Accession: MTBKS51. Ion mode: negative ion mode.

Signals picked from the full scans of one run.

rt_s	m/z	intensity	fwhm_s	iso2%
1043	1056.763	5.4e1	14	-
1043	924.704	5.0e1	4	-
1043	937.717	4.7e1	5	-
1043	694.560	4.3e1	5	-
1043	1156.845	4.1e1	3	-
1043	1181.851	3.5e1	5	-
1043	928.676	2.7e1	5	-
1044	681.517	6.7e1	5	-
1044	1225.873	6.2e1	5	-
1044	395.268	5.7e1	2	-
1044	1226.907	5.7e1	6	-
1044	1158.845	5.0e1	8	-
1044	1019.768	4.6e1	6	-
1044	1090.825	4.2e1	13	-
1044	1086.770	3.0e1	6	-
1044	796.616	2.9e1	5	-
1044	997.793	7.0e1	12	-
1044	800.603	6.7e1	12	-
1044	453.345	6.4e1	5	-
1044	991.727	5.3e1	5	-
1044	1239.887	5.2e1	3	-
1044	529.444	5.0e1	5	-
1044	1115.809	3.9e1	5	-
1044	729.497	3.4e1	5	-
1044	863.650	2.6e1	4	-
1044	125.902	2.4e1	5	-
1045	943.729	7.7e1	16	-
1045	1005.763	7.0e1	11	-
1045	646.540	6.7e1	20	-
1045	1141.839	6.7e1	27	-
1045	1164.855	5.8e1	5	-
1045	1037.775	5.6e1	5	-
1045	913.685	5.0e1	13	-
1045	1176.858	4.9e1	4	-
1045	714.524	4.8e1	7	-
1045	1145.835	4.3e1	5	-
1045	1198.898	4.0e1	5	-
1045	1338.015	3.5e1	5	-
1045	808.630	2.7e1	6	-
1045	1058.807	7.3e1	10	-
